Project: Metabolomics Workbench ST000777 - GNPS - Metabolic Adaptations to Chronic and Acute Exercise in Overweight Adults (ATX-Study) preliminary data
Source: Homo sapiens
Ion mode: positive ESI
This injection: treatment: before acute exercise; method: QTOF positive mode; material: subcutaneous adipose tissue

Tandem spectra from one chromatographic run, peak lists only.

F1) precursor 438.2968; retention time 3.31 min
m/z (Th)	RA
94.9905	1.0
113.0002	11.5
169.0248	69.0
169.0581	1.3
253.2489	3.6
273.9600	1.7
421.2686	100.0
438.2987	34.0

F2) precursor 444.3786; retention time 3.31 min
m/z (Th)	RA
59.0632	21.9
121.0635	6.9
133.0874	10.1
165.0869	6.3
209.1204	13.4
315.1802	25.2
324.2295	16.7
371.2373	6.3
427.3076	33.7
444.3759	100.0

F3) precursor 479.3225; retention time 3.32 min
m/z (Th)	RA
59.0625	17.8
88.1133	83.9
89.1142	15.8
89.1209	4.1
479.3225	100.0

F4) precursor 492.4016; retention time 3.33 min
m/z (Th)	RA
86.1012	7.1
100.1140	7.7
102.1281	100.0
251.0427	14.0
307.0977	9.4
363.1737	41.9
432.2363	4.8
433.2742	14.4
475.2937	18.4
492.3977	67.7

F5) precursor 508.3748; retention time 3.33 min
m/z (Th)	RA
88.1129	44.6
508.3779	100.0

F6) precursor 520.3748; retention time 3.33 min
m/z (Th)	RA
55.0623	27.0
100.1136	100.0
100.1180	18.2
256.9611	87.4
378.3428	70.7

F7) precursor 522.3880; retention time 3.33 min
m/z (Th)	RA
102.0900	3.8
102.1268	92.8
132.1381	39.4
522.3925	100.0

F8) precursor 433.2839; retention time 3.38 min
m/z (Th)	RA
100.1136	39.2
202.1224	74.3
216.1321	76.8
250.9128	62.1
310.8846	46.1
312.8882	57.8
375.2081	50.6
377.2203	63.5
416.2632	100.0
418.2510	40.1

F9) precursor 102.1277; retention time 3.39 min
m/z (Th)	RA
53.0045	0.6
57.0719	0.6
58.0668	0.9
60.0473	34.9
60.0838	27.8
74.0965	1.5
102.1293	100.0

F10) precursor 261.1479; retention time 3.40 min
m/z (Th)	RA
54.9905	18.5
98.9762	69.3
99.9819	100.0
140.9780	19.8

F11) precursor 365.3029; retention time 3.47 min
m/z (Th)	RA
179.0859	6.1
217.0225	16.7
244.9343	7.1
304.9326	23.7
307.0090	11.9
365.3053	100.0

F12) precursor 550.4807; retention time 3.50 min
m/z (Th)	RA
88.1122	26.7
204.9778	21.6
205.9827	9.9
317.0976	8.0
318.1151	6.7
378.1181	8.8
463.3732	13.6
489.2462	10.0
490.2519	100.0
550.4841	77.0

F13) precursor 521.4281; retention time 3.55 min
m/z (Th)	RA
59.0652	14.4
88.1151	0.5
129.0990	0.7
219.1392	0.9
438.2381	4.8
459.2083	2.5
461.2674	12.4
463.3765	2.5
489.3990	5.1
521.4312	100.0

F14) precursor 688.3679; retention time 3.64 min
m/z (Th)	RA
105.0718	10.8
285.1736	13.1
411.1979	7.5
431.2282	30.7
549.2659	9.2
551.2856	63.5
671.3178	7.2
671.3379	43.7
671.3690	4.2
688.3710	100.0

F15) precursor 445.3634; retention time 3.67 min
m/z (Th)	RA
165.0931	20.0
167.0704	40.9
280.9616	19.8
296.9951	14.8
315.1763	34.3
316.1882	15.3
324.9879	17.4
427.3574	88.8
428.3069	100.0
445.3681	73.6

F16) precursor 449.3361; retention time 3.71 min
m/z (Th)	RA
59.0622	29.3
366.2113	3.4
449.3347	100.0

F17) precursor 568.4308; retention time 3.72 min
m/z (Th)	RA
74.1026	16.8
88.1168	100.0
413.2631	53.0

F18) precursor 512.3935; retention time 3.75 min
m/z (Th)	RA
327.2000	19.9
333.3139	20.1
363.3280	21.2
379.3559	50.0
421.3693	77.8
431.3464	18.1
449.3542	37.4
467.3704	71.4
477.3635	54.8
495.3687	100.0

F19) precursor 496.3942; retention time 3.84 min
m/z (Th)	RA
153.0580	11.8
184.0705	4.8
251.1559	5.6
283.1790	9.5
377.2702	9.6
391.2834	11.7
405.2993	8.5
414.2686	62.4
419.3531	29.0
461.3654	100.0

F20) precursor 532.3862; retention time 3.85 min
m/z (Th)	RA
121.0658	7.9
233.1888	5.5
307.3006	6.3
473.2586	23.3
515.3542	100.0

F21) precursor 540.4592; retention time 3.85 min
m/z (Th)	RA
88.1123	18.0
102.1270	100.0
421.3619	26.2
540.4618	84.0

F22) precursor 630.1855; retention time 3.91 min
m/z (Th)	RA
268.9991	17.5
341.0211	14.3
355.0710	18.1
356.0698	16.0
357.0689	50.2
371.1015	38.4
372.0995	16.4
373.0997	61.3
447.1147	28.1
630.1926	100.0

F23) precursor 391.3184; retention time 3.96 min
m/z (Th)	RA
57.0732	1.8
71.0863	2.9
113.1332	2.0
121.0291	2.3
149.0233	100.0
167.0335	11.5
261.1475	2.1
279.1596	6.2

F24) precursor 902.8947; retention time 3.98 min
m/z (Th)	RA
649.2107	3.2
689.2409	4.3
767.2863	10.8
768.2900	3.3
807.3190	7.4
808.3214	2.6
885.3643	100.0
886.3677	62.6
887.3695	1.6
902.8906	2.3

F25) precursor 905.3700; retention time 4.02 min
m/z (Th)	RA
651.2185	1.3
691.2491	1.4
769.2946	3.4
770.2975	4.6
809.3297	1.6
810.3288	4.2
885.3655	12.3
886.3647	11.6
887.3701	11.4
888.3771	100.0

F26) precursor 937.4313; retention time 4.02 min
m/z (Th)	RA
88.1175	3.3
689.2512	5.5
885.3638	100.0
886.3538	9.6
886.3847	5.4
891.3824	4.2
902.3659	2.5
902.3975	9.6
928.8198	5.1
937.4322	6.3

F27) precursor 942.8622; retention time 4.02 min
m/z (Th)	RA
59.0658	2.1
59.0714	1.8
552.4163	20.2
807.3031	5.1
885.3336	8.0
885.3666	29.7
904.3402	100.0
904.8382	21.4
907.3461	5.4
942.8589	62.6

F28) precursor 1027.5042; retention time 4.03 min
m/z (Th)	RA
142.1362	2.6
143.1199	12.1
143.1543	83.0
885.3713	5.6
893.3176	3.2
907.3297	7.6
967.3343	22.0
967.3688	61.8
983.3723	4.0
1027.4979	100.0

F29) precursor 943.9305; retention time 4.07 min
m/z (Th)	RA
59.0631	16.5
885.3655	100.0
886.3660	71.3
887.3731	14.6
903.3913	9.8
904.3403	10.8
904.8358	18.8
905.3404	80.2
905.8479	10.4
943.9292	11.0

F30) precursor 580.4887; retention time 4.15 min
m/z (Th)	RA
102.1293	27.7
385.3286	6.7
413.2602	4.9
420.3573	4.0
476.2429	5.6
479.3661	3.2
481.3648	6.4
481.3738	3.2
513.2008	3.3
580.4877	100.0
